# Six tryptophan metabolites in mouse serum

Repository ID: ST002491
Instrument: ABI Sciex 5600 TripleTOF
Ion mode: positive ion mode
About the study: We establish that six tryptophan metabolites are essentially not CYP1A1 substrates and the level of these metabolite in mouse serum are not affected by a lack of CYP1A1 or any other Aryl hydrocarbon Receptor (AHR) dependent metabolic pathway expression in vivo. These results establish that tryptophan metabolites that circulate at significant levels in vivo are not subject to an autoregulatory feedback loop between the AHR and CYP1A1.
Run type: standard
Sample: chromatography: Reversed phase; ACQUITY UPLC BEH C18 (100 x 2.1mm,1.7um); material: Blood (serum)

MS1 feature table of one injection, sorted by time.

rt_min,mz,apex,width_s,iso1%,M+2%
18.09,920.2093,1.7e3,39,-,-
18.09,319.1577,1.3e3,36,-,-
18.13,822.6195,4.3e3,26,-,-
18.13,773.6154,3.6e3,23,-,-
18.13,775.6012,3.2e3,16,-,-
18.13,826.5523,2.2e3,67,-,-
18.13,661.2999,1.8e3,23,-,-
18.13,827.5958,1.3e3,28,-,-
18.13,860.6144,1.2e3,18,69,-
18.17,759.6126,3.3e3,18,-,-
18.17,858.5849,2.7e3,54,-,-
18.17,825.6112,2.2e3,16,-,-
18.17,833.0821,2.0e3,21,-,-
18.17,829.0599,1.3e3,28,-,-
18.17,922.3116,1.2e3,26,-,-
18.17,407.7574,1.2e3,28,-,-
18.22,826.5633,3.5e3,16,-,-
18.22,818.6057,2.5e3,10,-,-
18.22,819.5819,1.8e3,21,-,-
18.22,819.8573,1.5e3,18,-,-
18.22,788.5420,1.3e3,18,-,-
18.22,825.5487,1.1e3,13,-,-
18.26,815.5636,2.6e3,39,96,-
18.26,753.5563,2.0e3,16,-,-
18.26,785.5568,1.9e3,21,-,-
18.26,842.9777,1.7e3,26,-,-
18.26,758.1825,1.7e3,23,46,-
18.26,397.8367,1.2e3,16,-,-
18.30,812.6102,1.1e5,357,-,-
18.30,786.0906,2.0e3,16,-,-
18.30,819.8689,2.0e3,10,-,-
18.30,821.8912,1.8e3,23,-,-
18.30,823.6093,1.7e3,21,-,-
18.35,798.5984,6.1e3,54,38,-
18.35,785.5859,4.3e3,60,-,-
18.35,457.3488,3.2e3,16,37,-
18.35,808.0139,2.6e3,13,-,-
18.35,817.5640,2.6e3,16,-,-
18.35,813.6702,2.3e3,13,65,-
18.35,821.0820,2.3e3,28,-,-
18.35,859.5948,1.6e3,16,-,-
18.35,779.5617,1.6e3,13,-,-
18.35,797.0834,1.5e3,16,70,-
18.35,839.0546,1.4e3,10,-,-
18.35,840.0531,1.2e3,23,143,-
18.35,826.6179,1.2e3,28,-,-
18.39,839.5618,3.0e3,47,-,-
18.39,800.6143,2.9e3,78,-,-
18.39,833.6356,2.0e3,26,-,-
18.39,828.6099,2.0e3,23,-,-
18.39,776.6043,1.7e3,31,-,-
18.39,771.5558,1.5e3,16,-,-
18.39,721.5873,1.4e3,8,-,-
18.39,627.5308,1.3e3,34,-,-
18.39,425.2761,1.2e3,39,-,-
18.43,838.6200,4.3e3,62,23,-
18.43,815.5550,3.1e3,28,-,-
18.43,337.1670,2.0e3,78,-,-
18.43,319.1604,1.7e3,10,-,-
18.43,436.7816,1.7e3,16,-,-
18.43,361.1675,1.3e3,21,-,-
18.48,796.6176,6.7e3,109,-,-
18.48,744.5517,5.0e3,161,-,-
18.48,768.5524,4.9e3,57,66,35
18.48,501.3751,2.4e3,26,-,-
18.48,820.6010,2.1e3,26,-,-
18.48,756.5613,1.8e3,10,-,-
18.48,423.2643,1.7e3,34,47,-
18.48,843.9734,1.2e3,23,-,-
18.52,820.8860,1.5e3,13,-,-
18.56,785.0866,3.5e3,41,-,-
18.56,759.6402,2.5e3,31,-,-
18.56,817.5827,2.5e3,16,-,-
18.56,771.6073,2.4e3,13,-,-
18.56,822.0905,1.8e3,10,90,-
18.56,761.6644,1.6e3,13,-,-
18.56,795.6045,1.5e3,16,-,-
18.56,772.5808,1.2e3,18,-,-
18.61,810.7003,5.1e3,23,-,-
18.61,818.5895,3.5e3,39,-,-
18.61,778.5735,3.2e3,44,-,-
18.61,810.0882,2.5e3,31,-,-
18.61,445.7641,2.2e3,39,-,-
18.61,839.0627,1.7e3,36,-,-
18.61,808.0435,1.6e3,28,-,-
18.61,319.1624,1.4e3,16,-,-
18.61,718.5356,1.3e3,28,-,-
18.61,435.2662,1.2e3,13,-,-
18.65,801.6046,2.9e3,13,-,-
18.65,793.5615,2.8e3,57,-,-
18.65,827.0509,2.6e3,16,123,-
18.65,777.5586,2.2e3,23,-,-
18.65,840.0568,2.1e3,16,-,-
18.65,862.6365,2.0e3,8,-,-
18.65,920.2030,2.0e3,44,-,-
18.65,752.5544,2.0e3,47,47,-
18.65,833.0867,1.8e3,18,-,-
18.65,848.5583,1.4e3,21,-,-
18.65,770.6094,1.4e3,41,-,-
18.65,851.5704,1.4e3,16,-,-
18.69,802.5462,2.7e3,23,-,-
18.69,898.1707,1.8e3,13,-,-
18.69,799.6212,1.8e3,26,-,-
18.69,876.5817,1.7e3,13,-,-
18.69,760.6602,1.4e3,16,-,-
18.69,802.6196,1.3e3,21,-,-
18.74,814.6187,1.2e4,344,26,-
18.74,818.8529,4.7e3,28,-,-
18.74,825.5530,1.9e3,28,-,-
18.74,400.2698,1.8e3,13,-,-
18.74,848.6044,1.5e3,18,-,-
18.78,809.0765,2.5e3,41,-,-
18.78,422.7631,2.2e3,60,-,-
18.78,779.5750,2.0e3,10,-,-
18.78,434.2619,1.3e3,31,-,-
18.82,835.6009,8.7e4,85,-,-
18.82,507.3632,3.5e3,26,-,-
18.82,795.5704,2.3e3,21,-,-
18.82,805.5854,2.1e3,8,-,-
18.82,864.5242,1.8e3,28,-,-
18.82,759.5635,1.7e3,36,-,-
18.86,787.6016,1.5e6,10,-,-
18.86,794.6035,2.7e3,21,-,-
18.86,479.3300,1.9e3,21,-,-
18.86,798.6178,1.5e3,18,-,-
18.91,774.5981,5.5e3,158,-,-
18.91,747.6019,3.9e3,21,-,-
18.91,785.6474,3.6e3,23,-,-
18.91,896.0433,3.1e3,18,-,-
18.91,821.6176,2.9e3,16,-,-
18.91,798.0866,2.9e3,39,105,-
18.91,720.5958,2.6e3,18,-,-
18.91,424.7756,2.4e3,65,-,-
18.91,779.5660,2.0e3,16,-,-
18.91,888.5253,1.8e3,26,-,-
18.91,814.0553,1.4e3,26,-,-
18.91,766.5975,1.3e3,18,-,-
18.91,760.6532,1.2e3,16,-,-
18.91,408.7560,1.2e3,18,-,-
18.95,836.6068,3.3e4,101,-,-
18.95,811.6654,8.5e3,26,-,-
18.95,842.9733,3.2e3,39,57,-
18.95,772.6154,2.7e3,34,78,-
18.95,816.5553,2.5e3,28,-,-
18.95,770.6007,2.2e3,18,-,-
18.95,820.5824,2.0e3,18,-,-
18.95,833.6480,1.9e3,16,-,-
18.95,756.5511,1.8e3,16,-,-
18.95,776.5452,1.4e3,16,-,-
18.95,434.7664,1.4e3,28,-,-
18.95,826.6138,1.4e3,18,-,-
18.95,661.3071,1.2e3,31,-,-
18.99,412.7761,5.4e3,39,56,-
18.99,816.6301,3.2e3,28,-,-
18.99,792.5643,3.1e3,10,-,-
18.99,785.6593,2.5e3,28,-,-
18.99,806.0655,2.5e3,28,-,-
18.99,814.5654,2.4e3,26,-,-
18.99,809.0861,2.2e3,23,-,-
18.99,829.5702,1.9e3,23,-,-
18.99,807.5703,1.9e3,28,-,-
18.99,817.5720,1.4e3,28,140,-
18.99,838.5564,1.3e3,23,-,-
18.99,721.5867,1.3e3,13,-,-
18.99,184.0723,1.2e3,18,-,-
18.99,434.2656,1.2e3,23,-,-
19.04,834.5978,1.5e5,88,-,-
19.04,856.5799,1.1e4,60,49,25
19.04,784.0986,3.2e3,16,76,-
19.04,795.5705,3.1e3,10,95,-
19.04,758.5641,3.1e3,39,41,-
19.04,831.9309,3.0e3,23,-,-
19.04,921.2572,2.8e3,18,-,-
19.04,821.6058,2.7e3,23,-,-
19.04,800.6116,2.5e3,31,-,-
19.04,436.7763,2.1e3,26,67,-
19.04,826.5597,2.0e3,18,96,-
19.04,877.5679,1.6e3,13,-,-
19.04,425.2780,1.5e3,26,56,-
19.08,785.0908,3.8e3,10,-,-
19.08,775.5982,3.7e3,21,-,-
19.08,824.6170,2.5e3,26,-,-
19.08,754.5719,2.4e3,26,-,-
19.08,777.5734,2.3e3,21,-,-
19.08,814.5553,1.4e3,10,-,-
19.08,770.5669,1.4e3,21,-,-
19.08,806.5801,1.3e3,34,-,-
19.08,399.7666,1.2e3,28,-,-
19.08,757.5433,1.2e3,16,-,-
19.12,909.5055,1.9e3,41,-,-
19.12,420.7631,1.7e3,21,32,-
19.12,800.6628,1.6e3,21,-,-
19.12,786.6844,1.5e3,21,-,-
19.12,825.5656,1.4e3,18,-,-
19.12,799.0801,1.3e3,13,-,-
19.12,810.6660,1.2e3,23,-,-
19.12,404.7873,1.1e3,49,26,-
19.12,828.5626,1.1e3,21,-,-
19.17,822.0905,1.8e3,10,-,-
19.21,908.5000,1.3e3,23,-,-
